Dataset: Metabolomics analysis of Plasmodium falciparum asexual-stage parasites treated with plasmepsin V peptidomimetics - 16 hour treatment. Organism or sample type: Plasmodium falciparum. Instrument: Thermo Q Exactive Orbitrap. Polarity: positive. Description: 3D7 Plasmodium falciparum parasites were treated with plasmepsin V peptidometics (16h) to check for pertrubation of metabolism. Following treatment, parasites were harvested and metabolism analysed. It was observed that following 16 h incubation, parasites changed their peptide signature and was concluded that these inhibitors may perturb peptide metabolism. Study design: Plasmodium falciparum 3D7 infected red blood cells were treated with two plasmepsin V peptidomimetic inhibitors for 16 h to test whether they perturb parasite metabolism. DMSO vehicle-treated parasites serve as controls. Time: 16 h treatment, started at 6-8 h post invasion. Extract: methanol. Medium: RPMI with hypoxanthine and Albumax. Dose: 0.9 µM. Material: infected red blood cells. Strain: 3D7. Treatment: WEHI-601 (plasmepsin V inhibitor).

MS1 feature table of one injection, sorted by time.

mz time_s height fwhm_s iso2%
227.199 109 4.1e4 10 -
128.962 110 4.2e4 17 -
275.913 112 4.3e4 9 -
173.080 112 3.7e4 9 -
539.846 113 5.1e4 6 -
128.963 114 3.8e4 12 -
843.801 114 3.8e4 28 -
665.817 116 5.4e4 7 -
340.328 117 5.2e4 10 -
128.969 117 5.2e4 5 -
227.213 117 4.2e4 6 -
128.943 118 4.6e4 20 -
297.921 118 3.8e4 19 -
331.755 120 7.0e4 36 -
875.773 120 3.9e4 18 -
959.756 121 3.8e4 7 -
706.337 122 4.1e4 4 -
1231.708 122 3.7e4 15 -
759.319 123 4.7e4 28 -
874.300 123 4.1e4 8 -
801.310 124 4.1e4 20 -
466.843 125 5.9e4 12 -
128.962 125 4.6e4 8 -
812.302 126 4.3e4 8 -
145.097 126 3.9e4 8 -
581.837 128 4.4e4 5 -
675.337 128 4.1e4 8 -
413.858 129 1.3e5 209 -
340.190 130 4.1e4 7 -
128.936 130 3.7e4 6 -
185.042 133 4.9e4 14 -
352.754 133 4.2e4 13 -
340.203 133 3.8e4 7 -
1242.700 134 3.8e4 27 -
327.008 135 4.3e4 19 -
348.773 135 4.0e4 12 -
128.963 136 4.5e4 17 -
1231.711 136 4.2e4 5 -
581.837 138 4.8e4 8 -
1053.257 138 3.8e4 33 -
100.112 139 8.0e4 27 -
696.816 139 5.2e4 12 -
227.151 139 5.1e4 6 -
128.943 139 4.8e4 12 -
1083.754 143 4.5e4 18 -
748.328 145 3.8e4 20 -
832.310 146 4.3e4 22 -
801.310 147 5.2e4 22 -
864.783 147 5.1e4 22 -
405.198 149 7.4e4 175 -
373.232 149 6.0e4 26 -
239.089 150 4.7e4 40 -
969.274 150 4.0e4 9 -
317.172 152 3.9e4 26 -
717.329 152 3.8e4 7 -
1189.720 153 5.4e4 9 -
453.277 154 5.8e4 22 -
128.943 154 5.3e4 14 -
1273.702 154 5.1e4 5 -
227.151 154 4.2e4 10 -
1011.265 154 4.0e4 9 -
759.319 155 4.9e4 23 -
707.810 155 4.7e4 6 -
790.319 155 3.9e4 22 -
1262.707 155 3.7e4 16 -
698.791 156 5.5e4 58 -
1147.728 156 4.3e4 20 -
466.843 157 7.2e4 14 -
780.798 157 6.3e4 11 -
633.849 157 5.7e4 17 -
185.042 157 4.7e4 12 -
212.033 157 4.3e4 22 -
464.834 157 3.9e4 11 -
665.819 157 3.9e4 13 -
128.937 158 4.3e4 20 -
227.138 158 4.1e4 13 -
506.873 160 6.1e4 9 -
1116.732 160 4.9e4 10 -
413.288 160 4.8e4 13 -
128.963 160 4.5e4 33 -
581.836 160 4.4e4 9 -
517.865 160 4.3e4 5 -
528.854 160 3.9e4 11 -
1074.737 161 6.4e4 43 -
612.834 161 5.5e4 8 -
875.774 161 3.7e4 13 -
959.754 162 3.7e4 4 -
215.128 162 3.7e4 7 -
682.517 163 4.6e4 36 -
1242.699 165 4.0e4 12 -
1125.746 165 3.9e4 16 -
343.306 166 5.7e4 12 -
1063.746 166 5.6e4 10 -
885.293 167 4.4e4 4 -
495.882 168 4.5e4 13 -
782.773 168 4.3e4 12 -
329.005 169 5.2e4 8 -
348.773 169 4.3e4 12 -
760.790 170 6.4e4 4 -
723.473 171 4.7e4 12 -
128.943 172 4.2e4 7 -
227.139 172 3.8e4 7 -
927.284 173 4.2e4 10 -
227.199 174 4.2e4 12 -
844.772 174 4.1e4 11 -
319.903 174 4.0e4 17 -
658.773 175 1.1e5 210 -
539.847 175 4.9e4 12 -
874.302 175 4.2e4 12 -
832.310 175 3.9e4 12 -
340.178 175 3.9e4 9 -
128.963 177 4.6e4 26 -
486.836 178 1.2e5 119 -
675.338 178 3.7e4 15 -
128.969 179 4.7e4 14 -
1273.700 179 4.3e4 8 -
257.099 180 6.6e4 153 -
128.943 180 4.3e4 8 -
928.756 180 4.1e4 36 -
327.008 180 4.0e4 26 -
195.065 180 4.0e4 9 -
1012.736 180 3.7e4 15 -
100.112 182 6.9e4 54 -
969.777 182 4.7e4 17 -
636.791 183 5.6e4 62 -
1032.751 183 4.5e4 25 -
106.971 184 6.7e4 72 -
413.288 184 5.3e4 18 -
549.868 184 4.7e4 13 -
1231.708 184 3.8e4 14 -
864.783 185 5.2e4 22 -
1200.715 185 4.2e4 7 -
128.935 185 3.7e4 11 -
517.864 186 4.7e4 5 -
256.059 186 4.2e4 4 -
1106.238 186 3.7e4 16 -
340.179 186 3.7e4 18 -
239.089 187 4.9e4 41 -
227.152 187 4.4e4 13 -
720.774 189 4.0e4 21 -
341.885 190 4.6e4 32 -
186.123 190 3.7e4 10 -
199.169 191 4.0e4 12 -
128.963 192 6.0e4 11 -
227.199 192 4.9e4 21 -
664.347 192 4.6e4 10 -
592.799 194 8.3e4 16 -
801.812 194 5.0e4 15 -
128.944 195 5.3e4 38 -
250.160 195 3.9e4 12 -
833.783 195 3.9e4 7 -
707.809 195 3.7e4 6 -
581.837 197 4.5e4 16 -
362.741 198 8.4e4 17 -
130.966 198 6.4e4 25 -
212.033 198 5.6e4 4 -
348.773 198 4.9e4 5 -
435.854 198 4.8e4 13 -
1083.756 198 4.6e4 15 -
665.819 198 3.9e4 7 -
530.829 199 8.1e4 58 -
343.305 199 5.3e4 15 -
453.410 199 5.2e4 5 -
832.310 199 4.4e4 11 -
452.359 199 4.1e4 10 -
195.065 199 4.1e4 18 -
340.302 200 6.6e4 81 -
235.921 200 5.7e4 74 -
128.963 200 5.4e4 12 -
1147.728 200 4.8e4 10 -
499.828 200 4.4e4 7 -
464.835 200 4.3e4 22 -
208.938 201 9.7e4 106 -
843.300 201 5.4e4 13 -
118.086 201 5.3e4 9 -
381.903 201 4.1e4 17 -
349.264 201 3.9e4 5 -
1041.764 202 5.5e4 15 -
1116.734 202 4.6e4 8 -
358.892 203 1.7e5 176 -
614.809 203 6.6e4 45 -
527.885 203 5.0e4 11 -
1242.701 203 4.1e4 11 -
128.936 204 4.1e4 15 -
592.831 206 7.0e4 16 -
297.921 206 3.9e4 6 -
207.124 211 4.0e4 15 -
95.165 212 4.2e4 10 -
251.164 213 6.3e4 8 -
128.957 213 6.2e4 13 -
87.839 213 4.2e4 5 -
821.526 214 1.0e5 8 -
239.138 214 6.4e4 11 -
741.442 214 5.6e4 7 -
627.532 215 1.3e5 11 -
986.467 215 1.1e5 10 -
743.462 215 8.8e4 11 -
791.483 215 6.6e4 6 -
95.391 215 6.0e4 5 -
904.500 216 2.0e5 11 -
793.493 216 1.8e5 10 -
795.511 216 1.1e5 10 -
1002.768 216 1.0e5 8 -
985.452 216 9.4e4 5 -
193.095 216 6.5e4 7 -
865.575 216 6.1e4 8 -
1035.754 216 6.1e4 7 -
87.615 216 5.7e4 5 -
919.485 216 5.3e4 7 -
817.495 216 5.2e4 9 -
771.512 217 3.6e5 10 -
902.487 217 2.5e5 15 -
714.505 217 2.5e5 12 -
1030.800 217 2.4e5 10 36
799.540 217 1.9e5 14 -
819.511 217 1.3e5 9 -
963.473 217 1.2e5 10 -
624.502 217 9.7e4 6 -
988.480 217 9.4e4 9 -
911.556 217 8.4e4 8 -
1054.796 217 8.3e4 7 -
717.444 217 8.0e4 7 -
579.526 217 7.0e4 6 -
95.167 217 6.9e4 9 -
930.602 217 6.9e4 8 -
1009.741 217 6.5e4 6 -
862.552 218 4.0e5 13 -
605.547 218 3.5e5 12 -
795.591 218 3.1e5 9 -
92.725 218 2.4e5 11 -
797.527 218 2.4e5 11 -
826.558 218 2.1e5 10 -
884.533 218 1.9e5 14 -
806.492 218 1.8e5 18 -
747.493 218 1.7e5 10 -
575.501 218 1.7e5 9 -
719.461 218 1.5e5 9 -
93.173 218 1.4e5 7 -
888.566 218 1.3e5 5 -
1028.783 218 1.3e5 9 -
92.836 218 1.2e5 11 -
721.475 218 1.2e5 7 -
723.490 218 1.2e5 8 -
90.058 218 1.1e5 6 -
876.472 218 1.1e5 9 -
769.488 218 1.0e5 7 -
906.514 218 1.0e5 9 -
698.480 218 9.9e4 6 -
831.495 218 7.1e4 6 -
942.478 218 6.8e4 7 -
612.503 218 4.7e4 6 -
852.471 218 4.5e4 7 -
370.354 218 4.3e4 4 -
882.518 219 4.1e5 11 -
90.394 219 2.9e5 11 -
854.488 219 2.8e5 11 -
92.949 219 2.6e5 11 -
882.603 219 2.3e5 10 -
695.460 219 1.7e5 10 -
601.517 219 1.3e5 8 -
1046.450 219 1.1e5 9 -
918.480 219 1.0e5 11 -
90.506 219 9.5e4 9 -
87.615 219 8.6e4 6 -
87.951 219 4.6e4 5 -
653.549 219 3.8e4 7 -
1004.785 219 2.0e5 10 -
171.113 219 1.6e5 28 -
87.839 219 1.2e5 9 -
987.471 219 8.3e4 10 -
93.397 219 7.6e4 7 -
93.284 219 7.3e4 6 -
909.543 220 2.7e5 11 -
369.350 220 2.3e5 9 -
962.468 220 2.2e5 19 -
854.570 220 2.0e5 9 -
697.477 220 1.7e5 10 -
800.548 220 1.5e5 9 -
93.173 220 1.5e5 4 -
93.060 220 1.4e5 10 -
90.279 220 1.3e5 7 -
902.573 220 1.1e5 7 -
876.556 220 1.1e5 8 -
864.567 220 1.1e5 10 -
761.519 220 7.2e4 5 -
92.722 220 5.4e4 11 -
798.530 221 2.4e5 14 -
772.517 221 2.4e5 19 -
880.587 221 2.2e5 9 -
887.559 221 2.1e5 9 -
828.473 221 1.2e5 4 -
696.470 221 6.9e4 11 -
603.532 222 3.5e5 13 -
339.288 222 3.2e5 4 -
1194.814 222 3.1e5 9 -
87.623 222 2.1e5 3 -
608.524 222 2.0e5 5 -
647.458 222 2.0e5 7 -
773.523 222 1.9e5 5 -
641.510 222 1.5e5 7 -
625.513 222 1.4e5 6 -
782.494 222 1.2e5 11 -
643.526 223 3.7e5 5 -
775.540 223 3.5e5 13 -
586.540 223 2.6e5 8 -
313.274 223 2.3e5 5 -
630.617 223 2.1e5 16 -
684.554 223 2.0e5 4 -
801.553 223 1.9e5 4 -
626.571 223 1.8e5 7 -
584.524 223 1.4e5 8 -
90.066 223 1.4e5 5 -
763.527 224 2.6e5 12 -
816.642 224 2.0e5 5 -
774.537 225 4.1e5 14 -
688.584 225 3.3e5 6 -
620.597 225 3.2e5 6 -
1195.817 225 2.9e5 7 -
628.603 225 2.4e5 6 -
453.845 225 2.4e5 4 -
831.569 225 1.6e5 11 -
856.580 225 1.3e5 6 -
645.540 225 1.0e5 7 -
537.166 226 4.0e5 6 -
539.523 226 3.1e5 5 -
87.287 227 3.5e5 6 -
89.954 228 1.5e5 16 -
92.733 228 1.0e5 5 -
89.618 229 3.5e5 6 -
538.164 229 1.2e5 11 -
779.575 230 4.2e5 18 -
276.727 230 3.2e5 7 -
90.066 230 4.0e5 12 -
90.408 230 1.5e5 8 -
189.640 230 1.3e5 13 -
360.289 231 3.1e5 16 -
90.178 231 2.1e5 13 -
90.290 231 1.4e5 11 -
128.949 231 1.4e5 15 -
86.839 231 8.0e4 10 -
760.723 232 3.6e5 6 -
190.144 232 3.2e5 24 -
809.645 232 1.6e5 5 -
463.379 232 1.5e5 12 -
89.730 232 1.2e5 12 -
86.066 232 1.0e5 9 -
92.043 232 8.4e4 11 -
86.727 233 2.4e5 16 -
189.892 233 1.4e5 12 -
447.382 234 3.8e5 15 -
650.209 234 3.4e5 5 -
822.556 234 3.2e5 37 -
771.611 234 2.1e5 8 -
705.332 235 2.6e5 4 -
610.185 236 2.8e5 10 -
402.882 236 2.3e5 6 -
87.735 238 3.6e5 8 -
770.607 238 3.3e5 9 -
87.063 238 3.3e5 10 -
694.035 239 3.8e5 5 -
87.287 240 3.4e5 14 -
737.578 240 2.9e5 15 -
184.066 240 2.1e5 19 -
809.651 240 1.9e5 7 -
725.076 240 3.8e5 5 -
709.887 240 3.5e5 7 -
841.712 240 2.6e5 12 -
184.074 240 2.2e5 16 -
656.079 241 4.1e5 5 -
739.353 241 4.1e5 16 -
758.222 241 3.7e5 6 -
779.986 241 3.6e5 9 -
835.395 241 3.1e5 6 -
746.844 241 2.8e5 5 -
640.704 242 4.2e5 8 -
758.099 242 4.2e5 12 -
337.234 242 4.0e5 10 -
690.877 242 4.0e5 18 -
612.387 242 3.9e5 6 -
614.886 242 3.7e5 3 -
381.260 243 4.1e5 10 -
646.297 243 4.0e5 8 -
685.986 243 3.8e5 5 -
695.770 243 3.6e5 17 -
783.495 243 3.2e5 10 -
640.224 243 3.1e5 11 -
360.323 243 2.5e5 7 -
749.134 244 4.1e5 13 -
799.666 244 3.9e5 30 -
643.404 244 3.2e5 10 -
846.401 244 2.9e5 7 -
757.617 244 2.3e5 13 -
680.724 245 4.2e5 9 -
648.408 245 4.2e5 12 -
752.846 245 3.9e5 10 -
717.587 245 3.4e5 9 -
209.190 245 3.3e5 14 -
626.840 246 4.2e5 6 -
758.345 246 4.2e5 6 -
774.733 246 3.4e5 9 -
